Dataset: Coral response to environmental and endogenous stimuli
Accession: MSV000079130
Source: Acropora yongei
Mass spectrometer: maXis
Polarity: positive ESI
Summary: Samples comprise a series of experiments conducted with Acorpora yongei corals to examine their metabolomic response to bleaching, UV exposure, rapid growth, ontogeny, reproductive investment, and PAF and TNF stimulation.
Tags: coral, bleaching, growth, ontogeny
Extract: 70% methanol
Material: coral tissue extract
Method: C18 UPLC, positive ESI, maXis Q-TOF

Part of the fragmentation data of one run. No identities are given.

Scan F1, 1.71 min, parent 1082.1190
(144.080 100)
(145.083 11)
(155.069 12)
(161.108 92)
(162.104 15)
(163.116 18)
(164.961 4)
(634.857 9)
(768.573 7)
(793.231 8)
(794.712 7)
(812.670 14)
(921.989 13)
(943.975 6)
(1022.063 5)

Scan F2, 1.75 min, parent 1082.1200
(107.966 15)
(144.080 88)
(145.086 19)
(145.895 6)
(161.028 7)
(161.106 100)
(161.134 11)
(161.185 10)
(162.105 18)
(922.038 6)
(922.999 7)
(924.729 21)
(1011.156 11)

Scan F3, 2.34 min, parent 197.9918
(91.050 15)
(94.942 13)
(113.935 21)
(116.927 27)
(119.000 15)
(120.951 16)
(122.913 19)
(122.948 14)
(124.969 19)
(134.943 18)
(136.980 14)
(138.952 49)
(139.952 19)
(140.959 43)
(150.953 14)
(152.950 13)
(156.926 28)
(156.963 22)
(158.970 25)
(161.964 25)
(168.924 38)
(174.973 100)
(175.964 11)
(175.988 18)
(176.983 24)
(192.980 18)

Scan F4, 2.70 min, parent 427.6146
(112.049 52)
(129.067 13)
(136.060 100)
(137.060 12)
(171.111 13)
(177.162 16)
(184.073 15)
(192.075 12)
(199.071 16)
(201.115 14)
(203.061 21)
(214.065 13)
(216.088 25)
(222.124 17)
(227.099 14)
(228.042 12)
(241.107 15)
(249.118 19)
(250.042 11)
(254.118 17)
(294.897 13)
(301.143 13)
(311.010 18)
(313.863 21)
(332.072 22)
(343.115 13)
(345.875 16)
(354.252 14)
(357.376 16)
(357.846 17)
(361.197 13)
(387.856 13)
(395.394 15)
(412.234 11)
(421.130 17)
(425.171 17)

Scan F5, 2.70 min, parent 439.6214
(126.088 11)
(136.061 100)
(137.069 17)
(171.119 11)
(190.091 12)
(190.110 6)
(199.023 6)
(202.934 6)
(203.098 10)
(216.087 25)
(226.032 7)
(260.015 6)
(290.156 7)
(296.708 7)
(308.803 7)
(311.143 9)
(318.097 10)
(326.260 8)
(327.876 9)
(332.054 8)
(335.928 6)
(346.015 7)
(347.973 6)
(356.845 9)
(358.859 9)
(359.704 12)
(360.052 13)
(360.796 7)
(365.202 8)
(381.195 11)
(383.837 8)
(385.856 8)
(389.331 6)
(396.879 11)
(408.690 9)
(416.219 7)

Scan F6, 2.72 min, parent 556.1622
(112.048 11)
(115.090 12)
(127.054 8)
(136.063 100)
(137.064 16)
(157.088 14)
(207.074 13)
(208.075 11)
(225.079 11)
(226.014 11)
(230.144 9)
(241.030 9)
(247.074 12)
(285.090 13)
(285.154 14)
(293.106 9)
(297.051 8)
(297.161 9)
(318.833 12)
(323.172 9)
(327.314 7)
(374.148 11)
(378.004 9)
(386.779 9)
(409.088 16)
(411.846 13)
(428.501 11)
(431.340 13)
(445.273 11)
(446.033 11)
(451.497 10)
(451.810 9)
(475.822 11)
(483.248 15)
(489.322 9)
(514.204 9)

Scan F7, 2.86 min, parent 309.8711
(94.062 21)
(112.090 18)
(123.081 15)
(128.067 21)
(129.102 100)
(130.107 33)
(136.001 16)
(144.069 16)
(146.128 19)
(148.069 16)
(150.052 16)
(151.090 22)
(153.048 14)
(162.108 14)
(179.000 16)
(179.999 16)
(182.126 16)
(199.113 16)
(199.178 39)
(201.115 18)
(202.073 15)
(208.146 16)
(209.127 14)
(211.152 14)
(222.150 16)
(226.157 31)
(228.150 20)
(231.097 23)
(236.136 15)
(247.127 15)
(248.171 14)
(257.102 14)
(264.915 17)
(267.178 15)
(285.187 15)
(301.679 16)

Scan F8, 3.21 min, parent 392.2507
(115.088 20)
(116.072 15)
(157.133 22)
(168.978 16)
(172.103 22)
(177.096 15)
(191.127 17)
(203.025 19)
(207.100 15)
(210.086 16)
(215.951 18)
(242.190 16)
(253.166 15)
(255.179 15)
(256.143 20)
(275.894 16)
(284.881 18)
(290.895 20)
(299.185 21)
(304.130 21)
(305.691 15)
(311.913 19)
(320.712 15)
(327.350 16)
(328.041 28)
(335.208 28)
(343.726 23)
(344.220 15)
(362.723 16)
(375.693 18)
(384.281 16)
(386.252 19)
(392.248 100)

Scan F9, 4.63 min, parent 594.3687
(104.106 79)
(132.102 30)
(165.105 21)
(166.057 13)
(173.135 14)
(197.116 12)
(231.117 12)
(291.164 15)
(293.143 12)
(309.125 13)
(326.177 11)
(345.098 12)
(351.150 15)
(353.092 12)
(367.186 13)
(367.961 14)
(396.836 12)
(412.307 15)
(425.245 11)
(426.251 12)
(427.275 14)
(445.071 13)
(472.970 14)
(480.933 13)
(509.189 15)
(513.257 17)
(532.354 12)
(558.337 75)
(559.355 13)
(576.352 100)
(577.356 64)
(578.352 18)
(579.369 12)
(591.262 17)
(592.354 11)
(594.364 50)

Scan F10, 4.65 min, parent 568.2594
(104.105 15)
(108.079 14)
(137.058 36)
(138.063 18)
(155.106 16)
(161.096 16)
(184.138 16)
(231.173 31)
(232.973 19)
(241.160 14)
(249.191 16)
(251.135 16)
(277.179 100)
(278.087 16)
(278.186 18)
(282.057 16)
(295.191 15)
(296.201 13)
(303.008 18)
(309.132 13)
(310.175 20)
(318.950 15)
(325.164 16)
(339.142 14)
(350.111 13)
(351.217 60)
(363.155 16)
(365.149 14)
(387.465 17)
(391.845 15)
(416.800 16)
(424.978 14)
(433.982 19)
(459.055 17)
(469.484 16)
(522.755 15)

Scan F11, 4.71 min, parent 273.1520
(107.084 69)
(113.054 42)
(124.045 46)
(136.062 45)
(137.069 42)
(150.078 45)
(150.135 61)
(151.058 41)
(191.083 42)
(203.019 54)
(204.124 42)
(207.122 45)
(208.089 45)
(209.084 42)
(234.784 40)
(234.955 40)
(240.147 44)
(244.130 84)
(253.137 100)

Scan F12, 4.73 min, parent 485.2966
(107.966 63)
(111.084 49)
(123.046 53)
(123.081 47)
(133.063 38)
(140.077 43)
(189.121 40)
(196.059 38)
(220.937 57)
(239.140 38)
(274.014 53)
(278.180 59)
(295.041 59)
(295.154 66)
(298.129 47)
(306.200 41)
(311.158 44)
(327.111 41)
(349.211 46)
(350.197 41)
(352.174 54)
(357.215 45)
(366.166 43)
(379.216 50)
(403.169 39)
(407.292 50)
(409.685 40)
(412.287 57)
(416.021 39)
(428.832 49)
(430.299 85)
(443.222 41)
(456.238 43)
(483.258 44)
(483.298 100)
(485.294 46)
